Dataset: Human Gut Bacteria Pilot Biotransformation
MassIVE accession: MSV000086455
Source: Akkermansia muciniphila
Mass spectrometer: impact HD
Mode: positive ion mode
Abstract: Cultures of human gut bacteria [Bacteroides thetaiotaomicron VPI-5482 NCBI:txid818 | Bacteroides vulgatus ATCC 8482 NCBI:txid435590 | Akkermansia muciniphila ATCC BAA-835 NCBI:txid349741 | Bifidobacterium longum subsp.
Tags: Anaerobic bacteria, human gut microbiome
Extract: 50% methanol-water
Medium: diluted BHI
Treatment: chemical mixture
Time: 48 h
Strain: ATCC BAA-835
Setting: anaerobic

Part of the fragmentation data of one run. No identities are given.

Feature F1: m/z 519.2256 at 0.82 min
strong (>30%): 197.1006 215.1130 259.0716
medium (5-30%): 102.0099 130.0105 148.0238 188.0408 225.0990 241.0594 243.1111

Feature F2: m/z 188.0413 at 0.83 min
strong (>30%): 115.0121 118.0232 143.0361
medium (5-30%): 91.0067 116.0169 117.0159 142.0283 144.0430 146.0237 170.0281

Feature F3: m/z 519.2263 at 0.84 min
strong (>30%): 188.0410 197.1012 215.1127 241.0584 243.1109 259.0716
medium (5-30%): 86.0475 102.0090 130.0109 148.0239

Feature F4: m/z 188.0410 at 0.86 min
strong (>30%): 115.0111 118.0238 143.0365
medium (5-30%): 91.0060 116.0173 117.0167 119.0251 142.0275 144.0429 146.0244

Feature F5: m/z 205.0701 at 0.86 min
strong (>30%): 118.0231 132.0415 143.0355 144.0438 146.0236
medium (5-30%): 115.0121 117.0171 130.0248 142.0279 170.0285

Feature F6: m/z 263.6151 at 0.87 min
strong (>30%): 110.0277 227.0898
medium (5-30%): 83.9945 86.0464 143.0806 166.0284 181.0763 182.9777 209.0770
weak (<5%): 111.0302

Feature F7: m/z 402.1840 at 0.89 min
strong (>30%): 70.0111 84.0312 129.0623 130.0112 148.0252 235.0687 240.1111 245.0535 373.1619
medium (5-30%): 102.0090

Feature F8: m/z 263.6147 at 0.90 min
strong (>30%): 110.0280
medium (5-30%): 83.9949 86.0475 143.0810 156.0432 166.0282 181.0792 200.9884 209.0758 227.0896

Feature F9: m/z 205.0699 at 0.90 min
strong (>30%): 118.0230 132.0416 143.0354 144.0432 146.0241
medium (5-30%): 91.0062 115.0115 130.0270 142.0276 170.0286

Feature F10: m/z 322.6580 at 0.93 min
strong (>30%): 86.0108 86.0469 143.0438 143.0817 159.0423 171.0441 175.0879 186.8972
medium (5-30%): 158.0582 187.0405

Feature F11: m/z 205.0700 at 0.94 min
strong (>30%): 118.0236 143.0367 144.0446 146.0232
medium (5-30%): 117.0160 130.0257 132.0411 142.0284 159.0565 170.0270

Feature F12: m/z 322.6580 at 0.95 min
strong (>30%): 86.0109 86.0472 143.0453 143.0809 158.0575 171.0451 175.0863 186.8975
medium (5-30%): 116.0282 187.0413

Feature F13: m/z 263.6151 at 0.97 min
strong (>30%): 110.0282 227.0908
medium (5-30%): 83.9950 86.0468 98.9303 111.0317 156.0437 180.9995 182.9796 200.9907

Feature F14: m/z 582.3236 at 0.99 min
strong (>30%): 129.0625 215.1135 582.3230
medium (5-30%): 84.0307 130.0648 240.1119 343.2206 351.1541 368.1801 465.2395

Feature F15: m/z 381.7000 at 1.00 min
strong (>30%): 129.0631 136.0374
medium (5-30%): 91.0064 137.0431 146.0583 147.0102 181.0677 215.1141 239.1307 240.1100

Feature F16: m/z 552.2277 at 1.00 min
strong (>30%): 136.0370 203.0748
medium (5-30%): 70.0106 159.0418 187.0427 204.0791 366.1487
weak (<5%): 137.0398 274.0835 337.0892

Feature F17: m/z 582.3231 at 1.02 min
strong (>30%): 129.0631 215.1128 582.3237
medium (5-30%): 216.1178 240.1121 343.2174 351.1543 368.1821 465.2389
weak (<5%): 84.0324

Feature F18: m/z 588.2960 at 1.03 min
strong (>30%): 187.0778 202.0544 285.1010 303.1135
medium (5-30%): 257.1032 259.0836 268.0735 286.0996 384.1785 385.1790

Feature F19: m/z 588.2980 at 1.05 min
strong (>30%): 187.0777 202.0547 285.1002 303.1132
medium (5-30%): 174.0547 268.0702 275.1180 304.1154 384.1769 402.1924

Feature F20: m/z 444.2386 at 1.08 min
strong (>30%): 147.0405 230.0896 244.1071
medium (5-30%): 70.0112 86.0469 130.0110 173.0964 213.0615 227.0797 245.1109

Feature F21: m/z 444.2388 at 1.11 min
strong (>30%): 147.0403 244.1068
medium (5-30%): 70.0112 86.0470 130.0113 173.0972 227.0780 230.0890 231.0917 245.1089

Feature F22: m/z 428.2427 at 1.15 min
strong (>30%): 147.0406 244.1073
medium (5-30%): 70.0109 86.0461 130.0100 157.0992 227.0776 245.1093
weak (<5%): 148.0440 290.9310

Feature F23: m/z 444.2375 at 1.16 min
strong (>30%): 147.0412 173.0981 244.1076
medium (5-30%): 70.0097 130.0104 171.0490 213.0627 227.0774 230.0879 245.1115

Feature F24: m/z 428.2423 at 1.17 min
strong (>30%): 147.0406 244.1069
medium (5-30%): 70.0113 86.0472 130.0108 157.0999 227.0794 245.1105
weak (<5%): 148.0411 158.1020

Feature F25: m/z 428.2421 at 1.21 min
strong (>30%): 147.0408 244.1063
medium (5-30%): 70.0104 86.0462 130.0101 149.0236 157.0994 227.0783 245.1078 290.9328

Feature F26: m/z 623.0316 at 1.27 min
strong (>30%): 477.9820 540.0024 623.0320
medium (5-30%): 393.9593 413.9681 415.9629 455.9799 475.9895 541.0062 558.0142

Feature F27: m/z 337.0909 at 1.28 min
strong (>30%): 101.9046 179.9321 197.9460 215.9586
medium (5-30%): 98.9280 119.9192 257.9586 274.9579 292.9683 337.0907

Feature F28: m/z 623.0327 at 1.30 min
strong (>30%): 477.9839 540.0030 623.0317
medium (5-30%): 393.9610 413.9688 415.9654 455.9799 475.9887 541.0082 558.0141

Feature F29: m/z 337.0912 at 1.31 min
strong (>30%): 101.9039 179.9324 197.9469 215.9585 292.9679
medium (5-30%): 98.9296 119.9208 137.9334 257.9562 337.0903

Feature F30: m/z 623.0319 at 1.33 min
strong (>30%): 540.0026 558.0142 623.0315
medium (5-30%): 393.9604 413.9660 415.9625 455.9800 475.9868 477.9838 541.0068

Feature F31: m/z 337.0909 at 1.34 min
strong (>30%): 101.9048 179.9336 197.9471 215.9596
medium (5-30%): 98.9297 116.9451 119.9213 217.9589 292.9671 337.0928

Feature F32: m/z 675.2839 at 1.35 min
strong (>30%): 332.1310
medium (5-30%): 185.0618 217.0610 235.0686 245.0551 314.1199 333.1342 337.0947 365.1245
weak (<5%): 246.0565

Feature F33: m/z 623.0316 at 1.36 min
strong (>30%): 477.9829 540.0025 558.0137 623.0312
medium (5-30%): 393.9604 413.9689 415.9627 455.9799 475.9883 541.0048

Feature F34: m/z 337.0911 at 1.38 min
strong (>30%): 98.9290 101.9038 179.9335 197.9462 215.9588
medium (5-30%): 116.9441 119.9191 137.9340 292.9680 337.0939

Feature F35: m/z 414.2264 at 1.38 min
strong (>30%): 147.0402 244.1068
medium (5-30%): 70.0109 86.0462 130.0111 143.0804 227.0792 245.1087 292.9663 337.0914

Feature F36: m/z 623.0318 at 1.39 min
strong (>30%): 540.0038 623.0325
medium (5-30%): 331.9384 393.9608 413.9679 415.9633 455.9805 475.9875 477.9843 558.0135

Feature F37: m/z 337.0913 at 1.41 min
strong (>30%): 101.9045 179.9330 197.9465 215.9588
medium (5-30%): 119.9175 137.9340 217.9555 256.9485 292.9678 337.0908

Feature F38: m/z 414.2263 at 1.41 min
strong (>30%): 147.0408 244.1067
medium (5-30%): 70.0113 130.0101 143.0803 215.9583 227.0758 245.1122 274.9547 292.9665

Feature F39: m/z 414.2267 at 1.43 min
strong (>30%): 147.0401 244.1070
medium (5-30%): 70.0115 130.0109 143.0817 215.9597 227.0793 245.1091 292.9691 337.0929

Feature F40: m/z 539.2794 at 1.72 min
strong (>30%): 127.0461 155.0472 215.1141 385.1976 539.2831
medium (5-30%): 250.0972 268.1097 272.1398 325.1406 482.2581

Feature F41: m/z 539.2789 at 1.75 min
strong (>30%): 127.0468 155.0470 215.1136 385.1962 539.2786
medium (5-30%): 250.0981 268.1085 325.1358 482.2563 521.2656

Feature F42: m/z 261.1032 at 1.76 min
strong (>30%): 98.9294 116.9437 134.9581
medium (5-30%): 107.0054 136.0370 152.9725 176.9772 182.9765 185.9625 200.9902

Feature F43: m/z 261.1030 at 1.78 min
strong (>30%): 98.9293 116.9439
medium (5-30%): 107.0048 134.9576 136.0381 152.9722 154.0385 176.9764 194.9885 200.9901

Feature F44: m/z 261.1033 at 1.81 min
strong (>30%): 98.9294 116.9442
medium (5-30%): 107.0055 134.9581 136.0373 152.9728 154.0381 176.9758 185.9629 200.9899

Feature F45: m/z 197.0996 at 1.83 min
strong (>30%): 98.9289 116.9449 132.9195 138.0281 150.9329
medium (5-30%): 72.8841 90.9001 134.9593 142.9161 173.9530

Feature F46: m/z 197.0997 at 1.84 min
strong (>30%): 98.9298 116.9441 132.9196 150.9333
medium (5-30%): 90.9000 134.9584 138.0288 142.9172 155.9400 168.9454

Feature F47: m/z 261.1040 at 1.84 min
strong (>30%): 98.9291 116.9438
medium (5-30%): 134.9577 136.0381 152.9717 156.9936 176.9754 182.9785 185.9643 200.9896

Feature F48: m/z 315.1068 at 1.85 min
strong (>30%): 98.9294 104.9888 149.0236 194.9711
medium (5-30%): 116.9442 150.0285 176.9583 212.9822 215.9605 292.9660

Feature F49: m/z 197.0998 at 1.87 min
strong (>30%): 98.9295 116.9437 132.9206 150.9331
medium (5-30%): 70.9046 90.8997 134.9593 138.0276 142.9167 155.9400

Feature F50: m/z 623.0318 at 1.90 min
strong (>30%): 477.9841 540.0025 558.0135 623.0314
medium (5-30%): 331.9392 393.9598 413.9668 415.9634 455.9807 475.9871

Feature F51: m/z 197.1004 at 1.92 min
strong (>30%): 98.9296 116.9438 132.9193 150.9330
medium (5-30%): 72.8839 134.9581 138.0280 142.9173 155.9389 168.9462

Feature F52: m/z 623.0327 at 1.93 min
strong (>30%): 540.0030 623.0323
medium (5-30%): 331.9385 393.9611 413.9660 415.9638 455.9806 475.9886 477.9822 558.0145

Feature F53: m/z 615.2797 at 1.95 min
strong (>30%): 247.0886 615.2799
medium (5-30%): 129.0622 150.0227 209.0638 222.0995 240.1106 248.0926 351.1546 369.1656

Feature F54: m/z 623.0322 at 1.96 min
strong (>30%): 477.9838 540.0031 558.0142 623.0328
medium (5-30%): 393.9604 413.9666 415.9641 455.9811 475.9877 541.0063

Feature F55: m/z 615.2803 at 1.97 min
strong (>30%): 247.0893
medium (5-30%): 129.0627 150.0230 209.0647 240.1116 248.0923 351.1534 369.1654 466.2232 615.2807

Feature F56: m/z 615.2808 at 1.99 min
strong (>30%): 247.0890
medium (5-30%): 129.0630 150.0226 181.0663 209.0657 240.1129 248.0911 351.1541 369.1659 615.2818

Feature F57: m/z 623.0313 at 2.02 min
strong (>30%): 477.9836 540.0040 558.0141 623.0319
medium (5-30%): 393.9611 413.9678 415.9642 455.9793 475.9876 541.0033

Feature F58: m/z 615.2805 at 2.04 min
strong (>30%): 247.0885
medium (5-30%): 129.0622 150.0235 181.0644 209.0639 240.1129 248.0930 351.1559 369.1669 615.2775

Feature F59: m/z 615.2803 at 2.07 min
strong (>30%): 247.0888 615.2831
medium (5-30%): 129.0624 150.0208 240.1098 248.0885 249.0896 351.1512 358.1369 369.1643

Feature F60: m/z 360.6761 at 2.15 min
strong (>30%): 110.0278 116.0279 129.0630
medium (5-30%): 70.0118 83.9946 84.0306 156.0426 176.0890 181.0305 226.0941
